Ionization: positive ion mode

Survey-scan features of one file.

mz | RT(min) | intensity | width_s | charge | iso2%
283.024 | 0.86 | 1.6e4 | 5 | - | -
204.064 | 0.86 | 1.6e4 | 4 | - | -
118.066 | 0.86 | 1.3e4 | 4 | - | -
121.065 | 0.86 | 1.2e4 | 4 | 1 | -
117.058 | 0.86 | 4.0e3 | 4 | - | -
401.102 | 0.87 | 1.1e4 | 3 | 1 | 6
317.999 | 0.87 | 1.0e4 | 5 | 1 | -
349.985 | 0.87 | 5.8e3 | 3 | - | -
250.057 | 0.87 | 5.6e3 | 2 | - | -
103.055 | 0.87 | 4.3e3 | 4 | - | -
77.039 | 0.87 | 3.9e3 | 4 | - | -
220.026 | 0.88 | 6.8e3 | 9 | - | -
236.999 | 0.88 | 3.7e3 | 3 | - | -
248.149 | 0.89 | 1.9e4 | 7 | 1 | -
170.014 | 0.89 | 4.9e3 | 3 | - | -
180.517 | 0.90 | 5.3e3 | 6 | - | -
344.057 | 0.90 | 9.2e3 | 6 | - | -
360.022 | 0.90 | 7.4e3 | 7 | - | -
322.077 | 0.91 | 8.4e3 | 5 | - | -
173.030 | 0.92 | 5.4e3 | 3 | - | -
86.098 | 0.92 | 3.0e4 | 3 | 1 | -
132.103 | 0.92 | 2.9e4 | 3 | - | -
216.053 | 0.92 | 2.5e4 | 3 | - | -
189.007 | 0.92 | 2.1e4 | 3 | - | -
189.522 | 0.93 | 5.5e3 | 5 | - | -
255.945 | 0.96 | 6.5e3 | 3 | - | -
118.123 | 0.96 | 5.2e3 | 3 | - | -
236.073 | 0.96 | 2.1e4 | 4 | - | -
272.936 | 0.96 | 4.2e3 | 3 | - | -
218.977 | 0.96 | 4.2e3 | 6 | - | -
203.035 | 0.97 | 7.0e3 | 7 | - | -
236.999 | 0.97 | 4.5e3 | 3 | - | -
130.031 | 0.97 | 5.2e3 | 3 | - | -
174.149 | 0.98 | 5.7e3 | 7 | - | -
232.026 | 1.00 | 4.5e3 | 2 | - | -
432.235 | 1.00 | 2.0e4 | 3 | 1 | -
347.149 | 1.00 | 2.0e4 | 3 | - | -
319.155 | 1.00 | 1.7e4 | 3 | - | -
470.183 | 1.00 | 1.3e4 | 3 | 1 | -
399.111 | 1.00 | 1.1e4 | 3 | - | -
234.065 | 1.00 | 1.0e4 | 4 | - | -
300.006 | 1.00 | 8.6e3 | 4 | - | -
268.020 | 1.00 | 5.8e3 | 4 | - | -
454.216 | 1.00 | 5.4e3 | 2 | 1 | -
360.179 | 1.00 | 5.0e3 | 4 | 1 | -
403.104 | 1.00 | 4.1e3 | 3 | 1 | -
348.158 | 1.00 | 4.0e3 | 3 | - | -
331.169 | 1.00 | 3.9e3 | 2 | 1 | 19
292.077 | 1.00 | 3.7e3 | 3 | - | -
251.055 | 1.00 | 3.7e3 | 4 | - | -
516.188 | 1.00 | 3.6e3 | 3 | - | -
301.143 | 1.01 | 2.3e4 | 3 | 1 | -
200.076 | 1.01 | 8.8e3 | 4 | - | -
385.101 | 1.01 | 5.5e3 | 3 | - | -
318.019 | 1.01 | 4.6e3 | 4 | - | -
286.026 | 1.01 | 4.6e3 | 3 | - | -
488.192 | 1.01 | 4.2e3 | 3 | 1 | -
341.134 | 1.01 | 3.8e3 | 3 | - | -
323.125 | 1.01 | 3.7e3 | 3 | - | -
275.090 | 1.01 | 7.2e3 | 4 | - | -
359.042 | 1.01 | 3.9e3 | 4 | - | -
327.054 | 1.01 | 3.7e3 | 5 | - | -
198.940 | 1.02 | 2.1e4 | 1 | - | -
273.955 | 1.02 | 1.9e4 | 2 | - | -
77.038 | 1.02 | 1.8e4 | 1 | - | -
318.879 | 1.02 | 1.7e4 | 2 | - | -
350.834 | 1.02 | 1.2e4 | 3 | - | -
231.908 | 1.02 | 1.2e4 | 15 | - | -
91.052 | 1.02 | 9.8e3 | 2 | - | -
259.992 | 1.02 | 9.0e3 | 2 | - | -
463.198 | 1.02 | 4.2e3 | 1 | - | -
192.939 | 1.02 | 4.2e3 | 2 | - | -
165.047 | 1.07 | 9.0e3 | 52 | - | -
129.980 | 1.07 | 3.6e3 | 4 | - | -
255.010 | 1.09 | 4.0e3 | 8 | - | -
189.008 | 1.11 | 5.0e3 | 3 | - | -
176.556 | 1.13 | 4.4e3 | 10 | - | -
130.967 | 1.15 | 1.6e4 | 80 | - | -
218.974 | 1.15 | 4.6e3 | 5 | - | -
257.975 | 1.15 | 6.1e3 | 3 | - | -
195.963 | 1.15 | 5.6e3 | 5 | - | -
220.023 | 1.16 | 5.6e3 | 9 | - | -
145.005 | 1.17 | 3.9e3 | 3 | - | -
185.115 | 1.18 | 5.8e3 | 19 | - | -
175.049 | 1.18 | 3.6e3 | 4 | - | -
279.910 | 1.20 | 3.6e3 | 12 | - | -
236.999 | 1.22 | 4.7e3 | 11 | - | -
145.000 | 1.22 | 3.7e3 | 2 | - | -
257.979 | 1.23 | 6.3e3 | 11 | - | -
153.066 | 1.25 | 3.8e3 | 4 | - | -
136.062 | 1.25 | 2.6e4 | 5 | - | -
290.086 | 1.25 | 1.8e4 | 4 | 1 | -
218.974 | 1.25 | 4.6e3 | 6 | - | -
158.962 | 1.26 | 7.5e3 | 30 | - | -
176.555 | 1.26 | 4.3e3 | 15 | - | -
218.151 | 1.27 | 1.4e4 | 14 | - | -
130.016 | 1.28 | 4.1e3 | 3 | - | -
195.966 | 1.29 | 5.1e3 | 8 | - | -
129.979 | 1.30 | 4.1e3 | 3 | - | -
182.985 | 1.30 | 4.1e3 | 58 | - | -
218.148 | 1.31 | 1.4e4 | 4 | - | -
195.960 | 1.31 | 5.5e3 | 8 | - | -
272.936 | 1.33 | 4.8e3 | 4 | - | -
236.070 | 1.34 | 3.0e4 | 17 | - | -
255.010 | 1.34 | 4.2e3 | 18 | - | -
167.549 | 1.34 | 3.6e3 | 26 | - | -
279.910 | 1.35 | 3.8e3 | 16 | - | -
112.006 | 1.35 | 5.1e3 | 75 | - | -
145.002 | 1.36 | 4.6e3 | 10 | - | -
241.979 | 1.36 | 3.7e3 | 4 | - | -
220.023 | 1.36 | 6.3e3 | 14 | - | -
111.010 | 1.37 | 5.8e3 | 77 | - | -
236.073 | 1.37 | 3.1e4 | 12 | - | -
272.936 | 1.38 | 5.0e3 | 3 | - | -
130.016 | 1.38 | 4.0e3 | 11 | - | -
236.070 | 1.39 | 3.1e4 | 8 | - | -
126.990 | 1.39 | 4.3e3 | 10 | - | -
237.002 | 1.40 | 4.6e3 | 1 | - | -
195.961 | 1.41 | 5.4e3 | 4 | - | -
257.979 | 1.42 | 6.9e3 | 8 | - | -
257.975 | 1.42 | 6.6e3 | 3 | - | -
218.974 | 1.42 | 4.8e3 | 5 | - | -
220.999 | 1.46 | 8.0e3 | 6 | - | -
322.055 | 1.47 | 8.6e3 | 6 | - | -
306.081 | 1.47 | 2.3e4 | 6 | - | -
284.099 | 1.47 | 1.3e4 | 4 | - | -
229.152 | 1.47 | 5.4e3 | 5 | - | -
353.039 | 1.48 | 1.2e4 | 6 | 1 | 10
135.031 | 1.48 | 4.0e3 | 6 | - | -
153.058 | 1.48 | 3.9e3 | 5 | - | -
559.149 | 1.48 | 1.4e4 | 4 | 1 | -
159.028 | 1.48 | 1.0e4 | 6 | - | -
231.910 | 1.48 | 5.6e3 | 3 | - | -
309.042 | 1.49 | 5.4e3 | 7 | - | -
371.050 | 1.49 | 4.2e3 | 6 | - | -
126.994 | 1.49 | 4.4e3 | 3 | - | -
272.936 | 1.51 | 5.1e3 | 8 | - | -
141.001 | 1.52 | 2.2e4 | 49 | - | -
198.940 | 1.52 | 1.9e4 | 1 | - | -
273.955 | 1.52 | 1.6e4 | 40 | - | -
100.111 | 1.52 | 1.4e4 | 1 | - | -
188.919 | 1.52 | 1.4e4 | 1 | - | -
77.038 | 1.52 | 1.4e4 | 1 | - | -
299.046 | 1.52 | 1.4e4 | 2 | - | -
318.879 | 1.52 | 1.3e4 | 2 | - | -
231.907 | 1.52 | 1.2e4 | 34 | - | -
151.035 | 1.52 | 1.1e4 | 17 | - | -
350.835 | 1.52 | 1.0e4 | 3 | - | -
101.950 | 1.52 | 6.6e3 | 51 | - | -
86.955 | 1.52 | 6.4e3 | 2 | - | -
199.188 | 1.52 | 4.3e3 | 80 | - | -
158.027 | 1.53 | 3.0e4 | 205 | - | -
255.944 | 1.53 | 9.5e3 | 39 | - | -
325.916 | 1.53 | 3.7e3 | 43 | - | -
195.963 | 1.53 | 5.0e3 | 5 | - | -
255.010 | 1.57 | 3.9e3 | 3 | - | -
218.151 | 1.57 | 1.4e4 | 34 | 1 | -
185.114 | 1.57 | 5.9e3 | 10 | - | -
176.555 | 1.61 | 4.6e3 | 12 | - | -
129.979 | 1.61 | 4.1e3 | 4 | - | -
274.965 | 1.61 | 3.7e3 | 2 | - | -
255.006 | 1.62 | 3.8e3 | 2 | - | -
255.010 | 1.64 | 3.8e3 | 4 | - | -
289.927 | 1.65 | 3.9e3 | 52 | - | -
237.002 | 1.65 | 3.7e3 | 2 | - | -
220.023 | 1.66 | 7.5e3 | 13 | - | -
126.991 | 1.66 | 4.4e3 | 16 | - | -
235.049 | 1.66 | 4.3e3 | 4 | - | -
241.979 | 1.66 | 3.8e3 | 9 | - | -
195.960 | 1.68 | 5.3e3 | 8 | - | -
162.007 | 1.68 | 4.6e3 | 52 | - | -
176.557 | 1.68 | 4.1e3 | 2 | - | -
272.933 | 1.69 | 5.1e3 | 3 | - | -
195.966 | 1.70 | 5.0e3 | 3 | - | -
290.945 | 1.71 | 9.8e3 | 51 | - | -
255.942 | 1.71 | 8.7e3 | 1 | - | -
279.910 | 1.71 | 3.7e3 | 8 | - | -
130.016 | 1.71 | 4.6e3 | 16 | - | -
203.034 | 1.72 | 9.9e3 | 51 | - | -
118.122 | 1.72 | 1.0e4 | 49 | - | -
185.560 | 1.72 | 4.0e3 | 50 | - | -
220.166 | 1.72 | 3.8e3 | 10 | - | -
128.019 | 1.73 | 2.5e4 | 53 | - | -
159.969 | 1.73 | 1.1e4 | 76 | - | -
255.945 | 1.73 | 8.1e3 | 3 | 1 | -
220.023 | 1.74 | 8.1e3 | 11 | - | -
274.968 | 1.74 | 4.0e3 | 7 | - | -
79.019 | 1.76 | 8.6e3 | 51 | - | -
187.056 | 1.76 | 6.6e3 | 51 | - | -
195.961 | 1.76 | 4.7e3 | 3 | - | -
257.975 | 1.77 | 8.0e3 | 10 | - | -
160.987 | 1.77 | 1.7e4 | 52 | - | -
293.073 | 1.77 | 6.8e3 | 4 | 1 | -
126.990 | 1.77 | 4.5e3 | 2 | - | -
357.076 | 1.77 | 4.0e3 | 54 | - | -
273.955 | 1.78 | 1.4e4 | 9 | - | -
137.045 | 1.78 | 1.4e4 | 4 | - | -
134.117 | 1.78 | 1.3e4 | 8 | 1 | -
123.054 | 1.78 | 1.1e4 | 2 | - | -
275.073 | 1.78 | 8.5e3 | 3 | - | -
272.933 | 1.78 | 5.5e3 | 9 | - | -
218.977 | 1.79 | 4.7e3 | 5 | - | -
279.092 | 1.79 | 6.4e3 | 4 | - | -
255.942 | 1.81 | 9.2e3 | 4 | - | -
236.995 | 1.81 | 3.9e3 | 2 | - | -
195.964 | 1.82 | 4.6e3 | 5 | - | -
417.203 | 1.82 | 7.6e3 | 2 | - | -
185.023 | 1.83 | 7.0e3 | 14 | - | -
232.927 | 1.83 | 6.0e3 | 8 | - | -
126.992 | 1.83 | 4.6e3 | 9 | - | -
436.251 | 1.83 | 4.5e3 | 3 | - | -
192.066 | 1.83 | 1.8e4 | 3 | 1 | -
146.060 | 1.83 | 9.3e3 | 3 | - | -
246.206 | 1.83 | 6.7e3 | 2 | - | -
174.053 | 1.83 | 5.9e3 | 4 | - | -
209.092 | 1.84 | 8.7e3 | 3 | - | -
218.974 | 1.84 | 4.5e3 | 3 | - | -
236.070 | 1.85 | 1.6e4 | 4 | - | -
167.013 | 1.85 | 9.9e3 | 52 | - | -
370.133 | 1.85 | 4.2e3 | 3 | - | -
145.001 | 1.85 | 3.7e3 | 4 | - | -
351.165 | 1.86 | 1.7e4 | 2 | 2 | -
370.138 | 1.86 | 4.8e3 | 3 | 2 | -
309.664 | 1.86 | 8.4e3 | 2 | - | -
232.930 | 1.87 | 5.1e3 | 2 | - | -
310.174 | 1.87 | 4.2e3 | 6 | - | -
239.966 | 1.87 | 4.1e3 | 59 | - | -
346.032 | 1.87 | 2.2e4 | 2 | 2 | -
355.039 | 1.87 | 1.9e4 | 2 | - | -
112.051 | 1.87 | 1.6e4 | 2 | - | -
542.067 | 1.87 | 1.6e4 | 2 | 1 | -
327.059 | 1.87 | 1.3e4 | 2 | 2 | -
136.062 | 1.87 | 1.3e4 | 2 | - | -
653.110 | 1.87 | 9.2e3 | 2 | - | -
338.047 | 1.87 | 5.3e3 | 2 | - | -
334.520 | 1.87 | 4.4e3 | 2 | - | -
397.014 | 1.87 | 4.3e3 | 2 | - | -
630.087 | 1.88 | 5.3e3 | 2 | 1 | -
413.201 | 1.88 | 5.2e3 | 3 | 1 | -
388.012 | 1.88 | 5.1e3 | 2 | 2 | -
247.167 | 1.88 | 4.7e3 | 4 | 1 | -
124.087 | 1.88 | 4.5e3 | 5 | - | -
152.058 | 1.88 | 2.9e4 | 3 | - | -
354.030 | 1.88 | 1.6e4 | 2 | - | -
153.040 | 1.88 | 1.0e4 | 2 | - | -
555.999 | 1.88 | 5.2e3 | 3 | - | -
335.059 | 1.88 | 4.7e3 | 2 | - | -
518.054 | 1.88 | 4.1e3 | 2 | - | -
356.381 | 1.88 | 3.9e3 | 3 | - | -
669.102 | 1.89 | 1.3e4 | 2 | 1 | -
614.773 | 1.89 | 7.8e3 | 3 | - | -
347.378 | 1.89 | 6.2e3 | 3 | - | -
631.802 | 1.89 | 5.7e3 | 3 | - | -
375.136 | 1.89 | 5.7e3 | 3 | - | -
636.756 | 1.89 | 1.3e4 | 2 | - | -
716.389 | 1.89 | 9.4e3 | 2 | - | -
738.370 | 1.89 | 6.9e3 | 1 | 1 | -
358.700 | 1.89 | 4.6e3 | 3 | - | -
479.576 | 1.89 | 4.0e3 | 2 | 2 | -
263.071 | 1.90 | 1.2e4 | 3 | - | -
779.849 | 1.90 | 9.4e3 | 2 | 1 | -
347.382 | 1.90 | 5.3e3 | 3 | - | -
188.068 | 1.90 | 1.2e4 | 4 | 1 | -
333.990 | 1.90 | 1.2e4 | 3 | 1 | -
251.045 | 1.90 | 8.2e3 | 3 | - | -
245.058 | 1.90 | 6.5e3 | 3 | - | -
286.574 | 1.90 | 6.1e3 | 2 | - | -
654.100 | 1.90 | 3.8e3 | 2 | - | -
91.054 | 1.91 | 3.2e4 | 2 | 1 | -
119.073 | 1.91 | 2.3e4 | 3 | - | -
131.049 | 1.91 | 1.9e4 | 2 | - | -
93.070 | 1.91 | 1.9e4 | 3 | 1 | -
267.029 | 1.91 | 1.8e4 | 3 | 1 | -
572.138 | 1.91 | 1.6e4 | 1 | - | -
77.038 | 1.91 | 1.6e4 | 3 | 1 | -
204.033 | 1.91 | 1.6e4 | 2 | - | -
302.002 | 1.91 | 1.3e4 | 3 | - | -
391.095 | 1.91 | 8.8e3 | 1 | - | -
453.063 | 1.91 | 8.2e3 | 2 | 1 | -
117.057 | 1.91 | 7.8e3 | 3 | - | -
534.189 | 1.91 | 7.2e3 | 2 | 1 | -
245.061 | 1.91 | 6.7e3 | 3 | - | -
388.086 | 1.91 | 5.6e3 | 2 | - | -
210.051 | 1.91 | 4.6e3 | 3 | - | -
467.079 | 1.91 | 4.6e3 | 2 | - | -
222.043 | 1.91 | 3.8e3 | 3 | - | -
105.067 | 1.91 | 3.7e3 | 2 | - | -
234.059 | 1.91 | 9.9e3 | 2 | - | -
247.131 | 1.91 | 6.6e3 | 2 | - | -
107.049 | 1.91 | 4.5e3 | 3 | - | -
352.001 | 1.92 | 4.4e3 | 3 | - | -
307.064 | 1.92 | 6.4e3 | 2 | - | -
372.100 | 1.92 | 3.8e3 | 2 | 1 | -
306.051 | 1.93 | 9.8e3 | 2 | - | -
589.138 | 1.93 | 8.6e3 | 2 | 1 | -
573.142 | 1.93 | 7.6e3 | 3 | - | -
314.052 | 1.93 | 4.7e3 | 2 | - | -
462.100 | 1.93 | 6.3e3 | 2 | - | -
461.728 | 1.93 | 5.6e3 | 3 | 2 | -
461.481 | 1.93 | 5.5e3 | 2 | 2 | -
438.606 | 1.93 | 4.5e3 | 2 | 3 | -
336.069 | 1.94 | 3.1e4 | 2 | 1 | -
617.202 | 1.94 | 1.8e4 | 1 | - | -
329.208 | 1.94 | 4.7e3 | 3 | 2 | -
244.165 | 1.94 | 4.0e3 | 2 | - | -
593.299 | 1.95 | 6.7e3 | 2 | 1 | -
218.977 | 1.95 | 4.0e3 | 4 | - | -
272.936 | 1.96 | 5.6e3 | 5 | - | -
240.102 | 1.96 | 1.4e4 | 2 | - | -
488.235 | 1.97 | 3.0e4 | 2 | 1 | -
250.093 | 1.97 | 2.0e4 | 2 | - | -
342.165 | 1.97 | 9.4e3 | 2 | 1 | -
263.596 | 1.97 | 9.1e3 | 3 | 3 | -
262.083 | 1.97 | 6.2e3 | 2 | - | -
335.515 | 1.97 | 5.8e3 | 2 | 3 | -
305.085 | 1.98 | 1.3e4 | 2 | 1 | -
574.129 | 1.98 | 7.6e3 | 2 | - | -
232.927 | 1.98 | 5.6e3 | 4 | - | -
306.544 | 1.98 | 4.4e3 | 2 | - | -
574.299 | 1.98 | 3.8e3 | 2 | - | -
408.221 | 1.98 | 6.0e3 | 2 | 2 | -
502.764 | 1.98 | 4.3e3 | 3 | - | -
430.209 | 1.98 | 3.8e3 | 2 | - | -
368.724 | 1.99 | 4.6e3 | 2 | 2 | -
368.974 | 1.99 | 4.0e3 | 2 | - | -
195.961 | 1.99 | 3.7e3 | 40 | - | -
70.013 | 2.00 | 5.7e3 | 90 | - | -
472.762 | 2.01 | 1.0e4 | 3 | 1 | -
203.034 | 2.01 | 5.4e3 | 25 | - | -
272.169 | 2.01 | 4.2e3 | 3 | - | -
126.991 | 2.01 | 5.1e3 | 12 | - | -
88.952 | 2.02 | 2.8e4 | 1 | - | -
198.940 | 2.02 | 2.0e4 | 2 | - | -
188.919 | 2.02 | 1.5e4 | 1 | - | -
88.022 | 2.02 | 1.3e4 | 2 | - | -
231.910 | 2.02 | 1.3e4 | 4 | - | -
350.836 | 2.02 | 1.2e4 | 2 | - | -
77.037 | 2.02 | 8.8e3 | 1 | - | -
100.111 | 2.02 | 7.9e3 | 1 | - | -
368.845 | 2.02 | 7.4e3 | 2 | - | -
259.987 | 2.02 | 6.2e3 | 2 | - | -
216.949 | 2.02 | 3.9e3 | 3 | - | -
381.700 | 2.02 | 7.4e3 | 2 | - | -
236.070 | 2.03 | 9.1e3 | 5 | - | -
185.023 | 2.03 | 7.7e3 | 66 | - | -
218.977 | 2.03 | 5.0e3 | 9 | - | -
147.035 | 2.03 | 4.0e3 | 26 | - | -
315.678 | 2.04 | 2.7e4 | 2 | 2 | -
430.228 | 2.04 | 7.6e3 | 2 | - | -
272.933 | 2.04 | 6.3e3 | 3 | - | -
334.650 | 2.04 | 5.9e3 | 2 | 2 | -
353.191 | 2.04 | 5.2e3 | 2 | 2 | -
326.145 | 2.04 | 4.7e3 | 1 | - | -
630.342 | 2.04 | 3.8e3 | 2 | - | -
427.223 | 2.04 | 2.6e4 | 2 | 2 | -
151.037 | 2.05 | 5.4e3 | 3 | - | -
247.128 | 2.05 | 4.5e3 | 1 | - | -
472.239 | 2.06 | 7.5e3 | 2 | - | -
202.013 | 2.06 | 5.7e3 | 97 | - | -
311.125 | 2.06 | 8.8e3 | 2 | - | -
370.208 | 2.07 | 6.0e3 | 2 | 2 | -
358.696 | 2.07 | 6.7e3 | 3 | - | -
218.974 | 2.07 | 5.2e3 | 19 | - | -
396.240 | 2.08 | 4.5e3 | 3 | - | -
257.975 | 2.08 | 6.6e3 | 3 | - | -
405.158 | 2.09 | 1.7e4 | 2 | 1 | -
273.955 | 2.09 | 8.8e3 | 2 | - | -
340.071 | 2.09 | 6.1e3 | 2 | - | -
443.112 | 2.09 | 4.2e3 | 2 | - | -
510.251 | 2.09 | 4.4e3 | 2 | 2 | -
403.717 | 2.10 | 6.5e3 | 3 | 2 | -
239.966 | 2.10 | 6.0e3 | 11 | - | -
438.717 | 2.10 | 5.2e3 | 2 | - | -
302.194 | 2.10 | 4.1e3 | 1 | - | -
320.855 | 2.11 | 4.1e3 | 2 | 3 | -
129.537 | 2.11 | 3.9e3 | 2 | - | -
220.117 | 2.11 | 2.9e4 | 2 | - | -
195.122 | 2.11 | 1.6e4 | 2 | - | -
217.369 | 2.11 | 9.4e3 | 1 | - | -
117.038 | 2.11 | 5.9e3 | 2 | - | -
344.602 | 2.11 | 4.8e3 | 2 | 2 | -
150.050 | 2.11 | 4.0e3 | 2 | - | -
138.543 | 2.11 | 3.7e3 | 2 | - | -
233.077 | 2.12 | 1.1e4 | 2 | - | -
334.114 | 2.13 | 6.8e3 | 2 | 1 | -
327.159 | 2.13 | 5.5e3 | 2 | 2 | -
231.907 | 2.13 | 5.0e3 | 3 | - | -
384.114 | 2.14 | 2.2e4 | 2 | 1 | -
126.995 | 2.15 | 4.7e3 | 3 | - | -
347.849 | 2.15 | 9.4e3 | 2 | 3 | -
406.202 | 2.15 | 7.8e3 | 2 | 2 | -
521.267 | 2.15 | 6.5e3 | 2 | - | -
419.135 | 2.15 | 4.1e3 | 2 | - | -
247.128 | 2.16 | 1.3e4 | 2 | - | -
236.070 | 2.16 | 6.7e3 | 2 | - | -
201.122 | 2.16 | 4.1e3 | 3 | - | -
501.142 | 2.16 | 1.5e4 | 2 | 2 | -
279.092 | 2.16 | 8.2e3 | 6 | - | -
400.122 | 2.17 | 4.6e3 | 3 | - | -
129.979 | 2.17 | 4.4e3 | 25 | - | -
